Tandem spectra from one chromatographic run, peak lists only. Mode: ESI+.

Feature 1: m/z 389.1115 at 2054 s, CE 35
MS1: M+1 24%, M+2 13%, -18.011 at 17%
122.9868 = 3, 149.1104 = 11, 166.9196 = 13, 172.9256 = 3, 181.0013 = 3, 211.1575 = 4, 215.0974 = 3, 222.9576 = 6, 229.2637 = 2, 255.1945 = 5, 296.9990 = 100, 307.2240 = 5, 308.2837 = 6, 313.2252 = 2, 324.9564 = 27, 326.1265 = 19, 336.2020 = 2, 342.9467 = 21, 344.0627 = 4, 347.8022 = 5, 353.1955 = 4, 360.9718 = 4, 370.3578 = 2, 371.1568 = 33, 372.2469 = 3

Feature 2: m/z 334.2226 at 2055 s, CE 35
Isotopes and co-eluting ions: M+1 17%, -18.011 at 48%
97.1302 = 16, 110.9729 = 20, 113.0372 = 36, 123.0800 = 9, 125.1267 = 15, 149.1058 = 8, 163.1096 = 5, 195.0952 = 7, 214.9493 = 7, 220.7691 = 7, 223.1189 = 10, 225.2102 = 5, 227.1309 = 5, 241.1447 = 6, 242.9904 = 13, 251.1990 = 6, 252.9374 = 13, 256.7787 = 11, 260.0927 = 16, 270.8781 = 70, 275.2411 = 5, 288.8307 = 100, 293.0043 = 39, 296.1991 = 5, 305.9745 = 5, 316.0311 = 68, 317.0423 = 21, 324.7580 = 7

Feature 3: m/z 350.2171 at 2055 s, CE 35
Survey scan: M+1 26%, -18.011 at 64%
111.1046 = 16, 115.1400 = 10, 123.1151 = 9, 127.1324 = 7, 157.1362 = 7, 183.2339 = 17, 187.1264 = 13, 220.0508 = 8, 233.1701 = 9, 241.1926 = 7, 245.3070 = 13, 253.3048 = 34, 269.2755 = 12, 275.9704 = 43, 279.9633 = 17, 287.3452 = 31, 291.8976 = 6, 297.3580 = 20, 298.9336 = 18, 304.3652 = 15, 307.7708 = 9, 309.0116 = 20, 313.3118 = 9, 314.8139 = 19, 321.9601 = 7, 332.1158 = 100, 332.9643 = 8, 335.1838 = 10

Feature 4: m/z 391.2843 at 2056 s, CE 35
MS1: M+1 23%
149.0591 = 100, 167.0455 = 23, 278.9743 = 43, 297.1228 = 6, 298.3264 = 3, 299.1010 = 9, 328.2718 = 3, 346.1675 = 5, 355.1196 = 3, 373.3496 = 13

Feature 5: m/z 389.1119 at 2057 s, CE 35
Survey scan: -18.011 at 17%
123.0570 = 5, 124.1458 = 2, 133.1748 = 4, 149.1769 = 11, 167.2098 = 3, 183.0125 = 4, 210.9583 = 2, 223.1537 = 4, 225.0158 = 3, 231.1722 = 3, 264.1355 = 2, 281.2972 = 5, 286.3417 = 5, 296.9925 = 100, 313.2632 = 2, 325.0387 = 33, 326.0048 = 21, 329.2329 = 3, 339.2313 = 3, 340.8803 = 2, 342.9130 = 11, 344.2525 = 9, 345.3268 = 2, 357.8364 = 2, 366.0290 = 6, 370.2388 = 3, 371.2536 = 22, 379.8519 = 4

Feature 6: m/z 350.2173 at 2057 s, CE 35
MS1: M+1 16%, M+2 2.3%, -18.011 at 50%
111.0146 = 12, 115.0980 = 6, 124.9950 = 3, 131.0027 = 10, 149.0683 = 14, 157.0801 = 10, 175.0885 = 5, 187.2231 = 4, 231.1893 = 5, 242.8452 = 7, 251.2462 = 11, 257.1080 = 4, 262.2384 = 8, 269.7317 = 13, 273.0022 = 5, 274.2941 = 3, 276.3340 = 26, 280.2186 = 11, 286.8773 = 34, 290.3099 = 15, 292.1415 = 13, 304.0989 = 16, 304.9487 = 53, 308.9095 = 31, 313.8845 = 3, 326.9229 = 4, 332.1387 = 100, 333.1570 = 24

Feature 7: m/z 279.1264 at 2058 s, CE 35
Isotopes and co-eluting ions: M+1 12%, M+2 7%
95.1049 = 3, 121.0960 = 2, 149.0487 = 6, 153.1174 = 2, 161.2077 = 3, 167.1425 = 6, 179.0734 = 3, 193.0960 = 83, 195.2443 = 2, 197.1662 = 2, 201.1026 = 12, 204.8728 = 23, 207.1309 = 18, 209.0309 = 15, 220.9994 = 42, 223.1144 = 4, 226.8781 = 2, 234.9805 = 100, 237.1043 = 8, 239.1442 = 4, 251.2906 = 2, 253.0743 = 20, 261.1237 = 25, 263.0376 = 50, 264.8777 = 3, 269.8441 = 2

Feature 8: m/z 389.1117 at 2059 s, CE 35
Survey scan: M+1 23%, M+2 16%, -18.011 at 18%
123.1248 = 5, 149.1306 = 12, 166.8729 = 12, 169.1843 = 3, 179.2191 = 3, 187.0811 = 4, 223.0338 = 5, 264.7056 = 2, 289.2271 = 3, 293.1972 = 2, 297.0456 = 100, 307.1395 = 2, 310.7295 = 4, 313.8591 = 2, 325.2111 = 18, 326.1246 = 15, 340.4100 = 3, 342.9649 = 15, 344.0561 = 7, 345.9252 = 3, 347.9553 = 4, 353.4300 = 3, 365.6820 = 3, 371.0462 = 45, 372.1923 = 8

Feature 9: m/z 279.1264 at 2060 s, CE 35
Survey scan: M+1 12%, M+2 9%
123.1282 = 2, 149.0688 = 6, 167.0408 = 8, 179.1628 = 3, 187.1281 = 2, 193.0936 = 79, 201.1024 = 6, 205.1130 = 14, 207.0912 = 20, 209.0726 = 10, 211.0573 = 4, 220.9887 = 35, 224.9951 = 3, 233.2079 = 4, 234.0677 = 5, 235.0439 = 100, 237.0922 = 7, 239.0794 = 3, 243.2928 = 9, 251.3080 = 2, 253.0141 = 22, 261.1908 = 19, 263.1009 = 40

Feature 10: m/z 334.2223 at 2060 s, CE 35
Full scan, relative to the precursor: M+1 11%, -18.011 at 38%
96.9478 = 16, 99.1275 = 21, 101.0111 = 22, 111.0305 = 27, 113.0558 = 57, 123.1006 = 27, 125.0720 = 8, 132.1726 = 7, 137.0116 = 15, 139.0403 = 12, 179.2208 = 10, 211.2574 = 12, 213.1032 = 19, 218.7766 = 8, 231.0254 = 35, 236.7299 = 13, 242.9396 = 15, 246.1455 = 9, 260.1405 = 55, 271.2813 = 48, 288.0820 = 21, 288.8235 = 100, 293.0930 = 20, 294.0183 = 13, 316.1547 = 92, 317.0918 = 21, 319.0564 = 11, 325.3035 = 36

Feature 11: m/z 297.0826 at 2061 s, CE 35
251.2402 = 2, 279.2468 = 8, 281.0510 = 100, 282.0968 = 13

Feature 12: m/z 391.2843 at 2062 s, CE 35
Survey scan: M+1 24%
149.0475 = 100, 167.0489 = 20, 260.0714 = 2, 260.7325 = 12, 273.8214 = 2, 278.9609 = 39, 297.9447 = 3, 298.9727 = 9, 328.2747 = 3, 345.1359 = 3, 346.0779 = 4, 355.2341 = 3, 373.3125 = 13

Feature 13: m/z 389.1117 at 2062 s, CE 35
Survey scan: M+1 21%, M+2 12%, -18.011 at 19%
149.0906 = 12, 151.0933 = 4, 166.8228 = 9, 168.9360 = 8, 196.8861 = 6, 207.2497 = 2, 211.2002 = 6, 219.1807 = 2, 222.9979 = 6, 253.2497 = 4, 265.2377 = 3, 268.1815 = 3, 285.9547 = 2, 296.9951 = 100, 307.0126 = 3, 313.2863 = 4, 313.9310 = 6, 325.0439 = 35, 326.2114 = 28, 329.1664 = 4, 335.0749 = 3, 341.7575 = 3, 343.2398 = 14, 343.9652 = 6, 359.4089 = 5, 371.1123 = 41, 372.3598 = 3, 380.2090 = 4

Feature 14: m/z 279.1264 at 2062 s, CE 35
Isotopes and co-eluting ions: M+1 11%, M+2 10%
123.0134 = 2, 149.0765 = 9, 167.0989 = 9, 176.9993 = 3, 179.0914 = 3, 183.1709 = 2, 193.0606 = 75, 201.1359 = 14, 205.0151 = 22, 207.0319 = 17, 209.1575 = 5, 210.9130 = 5, 221.0408 = 50, 225.1935 = 3, 235.0935 = 100, 237.0600 = 9, 238.0593 = 5, 239.0748 = 5, 243.2649 = 5, 253.0056 = 28, 255.0563 = 3, 261.2963 = 21, 263.0013 = 48

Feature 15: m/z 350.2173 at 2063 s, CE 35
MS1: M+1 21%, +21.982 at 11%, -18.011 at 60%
111.1123 = 32, 121.1643 = 9, 141.1761 = 7, 148.8648 = 11, 155.0160 = 23, 157.0256 = 15, 161.0466 = 9, 182.1907 = 6, 214.8030 = 7, 219.9892 = 13, 224.0187 = 15, 234.2243 = 7, 249.2046 = 8, 257.1185 = 9, 268.8358 = 8, 286.9442 = 23, 301.0912 = 7, 304.8708 = 60, 306.1663 = 8, 309.2577 = 13, 314.2396 = 15, 329.3373 = 10, 332.0901 = 100, 333.0334 = 17, 333.7224 = 8, 338.3464 = 9, 342.1255 = 8, 348.1075 = 10

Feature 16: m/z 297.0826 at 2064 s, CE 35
278.1979 = 2, 279.2358 = 9, 281.0959 = 100, 282.1302 = 13

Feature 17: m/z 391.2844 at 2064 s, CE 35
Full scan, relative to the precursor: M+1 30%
149.0255 = 100, 166.9414 = 19, 243.2871 = 2, 260.0627 = 6, 260.7825 = 10, 278.9915 = 38, 290.0453 = 2, 297.0472 = 2, 298.9185 = 12, 328.3185 = 5, 333.2851 = 2, 345.2278 = 3, 347.2300 = 2, 350.1605 = 5, 363.1628 = 2, 373.0266 = 9, 373.8771 = 2

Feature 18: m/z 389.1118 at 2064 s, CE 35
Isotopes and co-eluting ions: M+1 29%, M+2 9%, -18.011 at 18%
123.1348 = 6, 133.0741 = 4, 135.1687 = 4, 136.9775 = 5, 149.1716 = 10, 150.9081 = 4, 165.2154 = 5, 166.8835 = 8, 207.1149 = 4, 223.1896 = 4, 225.1269 = 3, 281.1141 = 3, 284.9650 = 4, 297.0699 = 100, 325.1677 = 26, 326.0821 = 17, 327.0818 = 4, 330.3446 = 4, 336.2592 = 3, 342.9999 = 17, 344.0833 = 8, 345.1643 = 4, 347.9641 = 5, 353.2661 = 5, 355.3367 = 3, 370.3934 = 13, 371.1224 = 38, 387.1456 = 3

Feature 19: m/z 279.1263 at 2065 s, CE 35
149.1312 = 8, 167.1143 = 7, 179.1301 = 4, 193.0991 = 61, 195.2017 = 2, 201.1913 = 9, 204.7900 = 21, 207.0746 = 15, 209.1342 = 10, 210.9750 = 6, 221.0966 = 26, 225.0989 = 3, 233.1672 = 4, 235.1256 = 100, 237.1203 = 10, 238.0400 = 3, 253.0172 = 21, 261.1103 = 22, 263.0186 = 45

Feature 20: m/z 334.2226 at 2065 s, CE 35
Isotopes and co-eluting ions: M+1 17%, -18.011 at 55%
99.0789 = 15, 113.0458 = 36, 116.8565 = 6, 121.0605 = 11, 122.9666 = 21, 149.0921 = 9, 153.1868 = 9, 179.0100 = 10, 189.2128 = 6, 191.0708 = 6, 199.2229 = 10, 203.9187 = 15, 211.1365 = 9, 213.2255 = 8, 228.8742 = 10, 229.9283 = 9, 253.2816 = 13, 259.8627 = 16, 264.2884 = 6, 269.1393 = 9, 271.1277 = 55, 289.1366 = 71, 293.1191 = 10, 293.8123 = 5, 299.0901 = 15, 316.1018 = 100, 316.9123 = 22, 325.3676 = 23

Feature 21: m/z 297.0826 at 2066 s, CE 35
278.3428 = 3, 279.2504 = 8, 281.0889 = 100, 282.1291 = 14

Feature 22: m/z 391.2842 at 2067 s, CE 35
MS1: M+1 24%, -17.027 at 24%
149.0843 = 100, 167.0206 = 29, 279.0500 = 41, 296.9794 = 5, 298.0790 = 3, 299.0179 = 8, 328.1835 = 6, 339.7464 = 3, 345.8057 = 4, 348.2807 = 3, 355.2103 = 3, 372.9738 = 7, 373.8158 = 2

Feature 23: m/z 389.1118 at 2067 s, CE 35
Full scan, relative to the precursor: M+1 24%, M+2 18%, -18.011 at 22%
139.1847 = 3, 149.1805 = 14, 167.0328 = 6, 189.2183 = 3, 207.1696 = 3, 219.1508 = 2, 223.0058 = 6, 227.1556 = 5, 255.2592 = 4, 284.3473 = 4, 296.9207 = 100, 307.1407 = 3, 308.3755 = 2, 325.1295 = 34, 326.1851 = 8, 330.3547 = 4, 343.0102 = 23, 344.1660 = 5, 347.3251 = 3, 348.2083 = 2, 353.1278 = 12, 361.2922 = 3, 371.1024 = 38, 372.8813 = 4, 380.0598 = 7

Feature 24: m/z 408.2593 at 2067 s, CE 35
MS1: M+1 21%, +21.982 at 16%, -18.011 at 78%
121.1590 = 9, 137.1069 = 12, 151.1516 = 10, 156.9984 = 11, 171.1283 = 8, 179.1842 = 11, 204.0089 = 5, 213.0882 = 9, 237.0753 = 5, 252.9815 = 15, 278.2274 = 21, 285.0180 = 7, 295.1502 = 12, 305.2182 = 6, 311.0666 = 10, 318.9059 = 11, 320.2827 = 5, 326.8605 = 9, 344.8316 = 100, 357.3206 = 11, 362.6538 = 21, 363.3935 = 28, 366.0993 = 10, 367.1311 = 94, 368.1845 = 12, 375.7542 = 11, 385.0935 = 64, 389.9578 = 34

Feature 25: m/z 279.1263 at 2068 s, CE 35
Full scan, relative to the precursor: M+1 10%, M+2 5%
149.0614 = 14, 167.1044 = 6, 179.2241 = 3, 193.1459 = 89, 201.0985 = 12, 203.2036 = 2, 205.0394 = 23, 207.1191 = 28, 208.9809 = 15, 219.2375 = 6, 221.0991 = 51, 224.8609 = 3, 233.2858 = 4, 235.0953 = 100, 237.1031 = 9, 238.1967 = 3, 239.2141 = 2, 243.1698 = 7, 253.0948 = 24, 261.1719 = 28, 263.1128 = 54, 276.0579 = 2

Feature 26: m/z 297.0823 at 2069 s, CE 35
279.2413 = 6, 281.1025 = 100, 282.0905 = 13

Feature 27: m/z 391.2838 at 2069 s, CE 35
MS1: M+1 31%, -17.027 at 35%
149.0804 = 100, 166.9833 = 17, 260.2519 = 16, 278.9941 = 37, 298.9384 = 10, 327.9466 = 4, 355.0778 = 3, 356.1867 = 2, 373.0896 = 8

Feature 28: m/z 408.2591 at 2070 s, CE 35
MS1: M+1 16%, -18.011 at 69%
123.1443 = 9, 173.1660 = 3, 180.8496 = 3, 186.9258 = 3, 197.2236 = 4, 221.2280 = 3, 245.0851 = 3, 278.2203 = 3, 294.3402 = 4, 303.2979 = 3, 309.1575 = 3, 316.3112 = 5, 323.6825 = 3, 326.3223 = 4, 344.8733 = 28, 351.9746 = 7, 362.1443 = 5, 363.0693 = 13, 364.7314 = 3, 367.1405 = 67, 368.0923 = 9, 372.3947 = 8, 373.0843 = 8, 375.4256 = 4, 384.9507 = 3, 390.4104 = 100, 391.4706 = 3, 399.2961 = 4

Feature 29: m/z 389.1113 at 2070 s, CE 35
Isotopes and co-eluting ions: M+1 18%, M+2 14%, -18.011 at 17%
149.0778 = 9, 166.9356 = 6, 179.0792 = 2, 223.1768 = 3, 226.2464 = 2, 248.1415 = 2, 265.0406 = 2, 284.8356 = 2, 296.9636 = 100, 307.1168 = 3, 325.2552 = 35, 326.2202 = 8, 329.1692 = 3, 330.2663 = 5, 339.1816 = 4, 342.9097 = 10, 344.0515 = 11, 348.0314 = 5, 357.3715 = 4, 358.3327 = 2, 370.6622 = 20, 371.3045 = 19, 372.3306 = 3

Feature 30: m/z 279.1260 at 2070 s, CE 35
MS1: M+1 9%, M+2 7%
111.1431 = 5, 123.0442 = 5, 132.9680 = 4, 149.0874 = 9, 155.0319 = 4, 167.1384 = 11, 178.9340 = 6, 193.0644 = 81, 195.1228 = 2, 201.0135 = 18, 203.1360 = 2, 204.7961 = 21, 207.0815 = 23, 209.0871 = 13, 210.9484 = 9, 219.0411 = 4, 220.9556 = 51, 225.0887 = 3, 233.2346 = 8, 235.0246 = 100, 237.0520 = 9, 239.0545 = 3, 243.1899 = 11, 253.0438 = 16, 255.0250 = 2, 261.2004 = 23, 263.0502 = 52, 265.0787 = 4

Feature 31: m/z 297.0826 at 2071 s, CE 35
278.2150 = 3, 279.2610 = 8, 281.0943 = 100, 282.1279 = 13

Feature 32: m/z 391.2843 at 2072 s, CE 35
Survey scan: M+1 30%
149.0841 = 100, 167.1187 = 17, 168.9098 = 2, 259.9398 = 10, 279.0862 = 40, 297.8783 = 2, 298.9841 = 13, 327.9317 = 3, 345.4113 = 3, 373.2532 = 10, 381.8811 = 2

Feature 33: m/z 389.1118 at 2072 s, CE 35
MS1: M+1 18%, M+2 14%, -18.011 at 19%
123.1433 = 3, 132.8524 = 2, 149.0594 = 16, 165.1998 = 3, 193.1469 = 2, 197.0887 = 2, 206.8923 = 7, 209.0934 = 3, 212.9865 = 3, 222.9776 = 3, 231.1138 = 2, 237.2986 = 2, 254.9306 = 2, 261.3055 = 2, 281.0063 = 2, 289.3236 = 2, 297.0279 = 100, 307.3524 = 4, 312.9046 = 3, 324.9468 = 15, 326.1423 = 14, 343.0207 = 13, 344.0878 = 7, 347.0257 = 4, 348.0333 = 5, 353.2220 = 4, 371.1292 = 50, 373.1029 = 4

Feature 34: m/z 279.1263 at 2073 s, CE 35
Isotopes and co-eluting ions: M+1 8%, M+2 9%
94.9822 = 3, 109.0305 = 3, 137.1711 = 3, 149.0999 = 13, 167.1188 = 6, 187.0945 = 2, 193.0731 = 92, 195.1771 = 6, 201.0999 = 11, 202.2234 = 2, 204.9528 = 33, 207.0923 = 23, 209.1661 = 16, 210.9413 = 5, 219.1459 = 5, 221.0870 = 51, 225.1198 = 2, 233.1998 = 6, 234.9571 = 100, 237.0305 = 8, 238.9069 = 6, 243.3005 = 18, 247.7433 = 2, 253.0720 = 30, 259.1863 = 2, 261.1797 = 37, 263.1197 = 54, 265.1484 = 3

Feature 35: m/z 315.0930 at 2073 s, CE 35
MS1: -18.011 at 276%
161.9156 = 3, 172.1915 = 3, 177.2248 = 3, 223.0707 = 12, 227.0672 = 3, 238.1300 = 3, 251.1092 = 6, 252.2043 = 5, 255.0801 = 6, 257.2310 = 8, 269.1929 = 12, 270.1551 = 6, 272.9521 = 4, 273.7879 = 30, 283.2203 = 3, 286.9767 = 6, 294.0471 = 5, 295.1165 = 2, 297.0095 = 100, 298.2103 = 4

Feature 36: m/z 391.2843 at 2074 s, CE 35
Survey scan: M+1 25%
149.0027 = 100, 167.0790 = 28, 250.1595 = 2, 259.0178 = 2, 260.0683 = 7, 260.8135 = 6, 279.0953 = 30, 299.0836 = 11, 328.0130 = 3, 331.4121 = 4, 345.2463 = 3, 346.1298 = 3, 373.0226 = 11

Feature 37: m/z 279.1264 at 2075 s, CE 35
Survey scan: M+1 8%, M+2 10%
149.1651 = 9, 167.0809 = 5, 178.9977 = 2, 193.1049 = 60, 195.1827 = 3, 201.1661 = 11, 204.9550 = 15, 207.0338 = 20, 209.1018 = 12, 210.9481 = 2, 219.1873 = 2, 221.0609 = 38, 224.9992 = 3, 233.0918 = 4, 235.0202 = 100, 237.1048 = 5, 238.1435 = 4, 239.0480 = 5, 243.2705 = 11, 253.0342 = 21, 261.1951 = 21, 263.1147 = 45

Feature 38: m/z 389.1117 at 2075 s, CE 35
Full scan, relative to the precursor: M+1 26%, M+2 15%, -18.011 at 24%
138.8802 = 2, 151.0917 = 2, 166.8148 = 9, 205.2517 = 2, 211.0784 = 5, 223.1317 = 6, 239.1755 = 3, 254.8973 = 4, 278.9371 = 4, 293.2874 = 2, 297.0009 = 100, 301.1327 = 2, 309.1118 = 4, 310.8446 = 3, 325.0096 = 30, 326.0862 = 17, 330.1075 = 2, 343.0662 = 16, 344.0208 = 14, 344.9374 = 2, 347.2869 = 5, 353.0668 = 11, 358.0085 = 4, 361.3591 = 7, 365.9685 = 3, 371.0837 = 39, 372.3078 = 5, 379.7016 = 10

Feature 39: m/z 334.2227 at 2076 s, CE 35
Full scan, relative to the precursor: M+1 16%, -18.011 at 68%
101.0937 = 11, 111.1024 = 16, 113.0718 = 33, 123.1333 = 24, 130.8360 = 10, 139.1084 = 12, 141.1285 = 6, 156.9279 = 19, 170.9538 = 16, 194.1837 = 8, 222.2747 = 12, 227.1712 = 9, 238.1994 = 9, 249.1541 = 5, 250.9121 = 13, 252.9318 = 11, 270.9797 = 54, 274.1857 = 8, 276.1471 = 8, 285.1932 = 6, 289.0592 = 70, 289.9814 = 13, 291.1362 = 6, 292.8408 = 28, 298.7472 = 23, 311.9230 = 7, 316.1236 = 100, 318.7657 = 9

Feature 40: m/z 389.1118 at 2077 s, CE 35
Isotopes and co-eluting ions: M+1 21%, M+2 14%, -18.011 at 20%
149.0852 = 12, 156.9359 = 2, 187.1220 = 4, 207.2074 = 3, 209.1652 = 2, 222.9910 = 9, 227.2113 = 2, 233.2430 = 4, 297.0060 = 100, 307.9372 = 2, 313.0158 = 3, 325.0461 = 15, 326.1311 = 11, 329.2308 = 2, 335.1658 = 3, 342.9822 = 14, 344.2216 = 7, 353.0710 = 3, 357.3687 = 5, 370.1193 = 7, 371.1136 = 42, 372.0979 = 2, 387.0605 = 3

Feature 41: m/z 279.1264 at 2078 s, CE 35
122.9859 = 3, 149.0154 = 7, 166.9995 = 8, 179.1615 = 5, 193.1103 = 69, 195.1956 = 2, 201.2413 = 16, 203.1671 = 6, 204.9491 = 28, 207.0838 = 19, 209.1805 = 12, 210.9245 = 4, 215.2184 = 2, 220.9738 = 38, 225.1288 = 7, 235.0215 = 100, 236.8849 = 3, 239.0459 = 7, 243.1761 = 8, 252.9689 = 30, 261.2788 = 38, 262.9317 = 55, 265.1627 = 2, 267.8112 = 2, 269.8080 = 3

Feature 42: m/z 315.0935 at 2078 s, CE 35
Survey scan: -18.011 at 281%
109.1079 = 2, 123.0039 = 3, 131.1663 = 2, 170.9964 = 4, 177.1806 = 3, 195.2261 = 4, 201.0904 = 2, 223.0450 = 12, 229.1172 = 3, 233.0175 = 3, 236.9726 = 5, 241.2855 = 2, 255.1459 = 7, 259.0667 = 2, 269.1414 = 39, 270.1322 = 12, 273.0720 = 5, 273.9409 = 15, 279.2160 = 8, 283.1526 = 7, 286.8360 = 7, 292.1296 = 2, 293.6775 = 4, 297.0801 = 100, 298.2972 = 6, 302.9598 = 3, 305.8397 = 5

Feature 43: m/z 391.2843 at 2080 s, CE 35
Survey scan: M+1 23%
149.1283 = 100, 166.9171 = 24, 260.0540 = 7, 279.1064 = 33, 297.1796 = 4, 298.2089 = 3, 299.1033 = 6, 327.7020 = 4, 345.1689 = 5, 345.9902 = 3, 373.0988 = 10

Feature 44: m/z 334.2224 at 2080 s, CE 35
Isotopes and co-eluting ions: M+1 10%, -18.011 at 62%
97.0281 = 9, 101.1366 = 8, 109.0668 = 8, 113.0815 = 48, 123.0764 = 28, 137.1619 = 9, 139.1830 = 19, 178.0808 = 9, 186.8661 = 11, 211.1071 = 14, 224.9985 = 11, 227.0930 = 13, 229.2775 = 7, 255.1097 = 18, 256.3096 = 9, 260.2893 = 20, 263.2554 = 16, 271.1898 = 48, 286.8940 = 14, 288.1229 = 41, 289.0350 = 100, 293.0353 = 13, 298.7054 = 27, 306.3036 = 13, 316.0933 = 87, 317.0192 = 38, 325.2852 = 8, 327.1651 = 12

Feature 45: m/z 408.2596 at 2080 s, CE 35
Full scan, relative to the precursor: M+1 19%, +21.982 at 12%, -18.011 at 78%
123.1142 = 8, 137.0368 = 4, 139.1392 = 3, 156.8733 = 8, 165.1799 = 4, 171.1664 = 4, 172.1883 = 3, 179.1937 = 2, 210.1308 = 3, 236.2296 = 3, 241.2635 = 3, 262.8488 = 3, 295.2038 = 6, 309.2079 = 5, 311.1282 = 3, 323.2932 = 4, 327.0755 = 5, 345.2816 = 11, 363.3308 = 8, 365.2615 = 10, 367.1448 = 80, 368.2663 = 10, 369.8925 = 2, 383.2366 = 7, 385.0332 = 9, 390.3096 = 100, 391.2451 = 5, 405.6639 = 3

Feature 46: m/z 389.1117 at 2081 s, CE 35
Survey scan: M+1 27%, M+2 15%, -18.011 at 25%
149.0419 = 12, 165.1186 = 3, 166.8146 = 6, 178.1936 = 3, 223.1208 = 8, 241.1444 = 3, 255.1592 = 3, 257.3036 = 3, 281.3300 = 5, 283.2664 = 3, 289.0731 = 3, 291.2953 = 3, 296.9929 = 100, 307.2109 = 4, 313.1173 = 2, 324.9390 = 27, 326.0672 = 23, 329.3264 = 5, 343.0319 = 22, 344.1357 = 5, 347.0142 = 6, 348.1569 = 3, 353.1866 = 3, 357.2672 = 3, 365.9431 = 7, 370.4417 = 4, 371.1335 = 32, 372.0983 = 2

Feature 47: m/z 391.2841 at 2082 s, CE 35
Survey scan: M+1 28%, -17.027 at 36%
149.1198 = 100, 167.0069 = 26, 173.1878 = 3, 278.0749 = 3, 279.0595 = 39, 296.9079 = 3, 298.8504 = 9, 310.1597 = 3, 328.0622 = 3, 345.2895 = 3, 345.9881 = 3, 350.1124 = 3, 354.8148 = 3, 373.1284 = 19, 374.4074 = 3, 382.4228 = 2

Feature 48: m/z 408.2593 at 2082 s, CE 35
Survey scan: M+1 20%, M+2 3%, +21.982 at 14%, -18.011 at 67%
123.1363 = 9, 137.0147 = 5, 139.0682 = 3, 157.1520 = 3, 159.0396 = 3, 175.1314 = 4, 177.2051 = 3, 215.1846 = 3, 227.7729 = 3, 278.0247 = 8, 286.8263 = 9, 295.2546 = 8, 304.9711 = 4, 339.8517 = 3, 341.9698 = 3, 344.8482 = 38, 354.0692 = 3, 361.3250 = 4, 362.9003 = 27, 364.2199 = 7, 367.1335 = 94, 368.2765 = 4, 380.3933 = 4, 385.1259 = 15, 390.3100 = 100, 391.2330 = 8, 399.2787 = 5, 402.6809 = 6

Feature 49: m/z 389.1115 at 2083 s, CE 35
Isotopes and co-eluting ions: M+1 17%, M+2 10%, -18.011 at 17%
122.9459 = 3, 141.0717 = 3, 149.1201 = 13, 166.9044 = 7, 169.2201 = 4, 183.1939 = 3, 223.1401 = 4, 260.2889 = 3, 265.1325 = 3, 273.2000 = 4, 284.9967 = 4, 297.0452 = 100, 300.3387 = 3, 307.0278 = 5, 308.1989 = 4, 325.0430 = 31, 326.0615 = 19, 330.8029 = 3, 335.3049 = 3, 339.7651 = 3, 343.0882 = 15, 344.0279 = 6, 352.0493 = 3, 353.2651 = 3, 370.4226 = 11, 371.0230 = 37, 371.7309 = 7, 379.2950 = 3

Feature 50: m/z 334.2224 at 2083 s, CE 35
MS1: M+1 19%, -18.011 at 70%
97.0075 = 20, 111.1114 = 15, 113.0740 = 13, 123.1386 = 23, 150.9091 = 16, 167.1382 = 8, 171.0048 = 9, 184.9270 = 7, 201.9016 = 8, 222.2121 = 11, 229.9979 = 7, 230.9154 = 13, 239.2103 = 9, 241.0581 = 14, 245.9810 = 7, 253.1909 = 7, 259.9857 = 19, 270.8400 = 68, 273.1688 = 10, 275.0536 = 7, 285.3284 = 7, 288.3009 = 30, 289.0703 = 88, 297.7931 = 8, 299.0326 = 15, 313.0367 = 17, 316.3217 = 100, 325.6868 = 18

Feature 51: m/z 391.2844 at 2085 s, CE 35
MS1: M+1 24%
149.0038 = 100, 167.1299 = 26, 169.0825 = 2, 279.0749 = 41, 299.1295 = 6, 349.4329 = 3, 373.1136 = 18

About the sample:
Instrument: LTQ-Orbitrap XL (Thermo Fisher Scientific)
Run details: blank or medium control
Data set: Physcomitrella patens metabolite analysis using stable isotopes
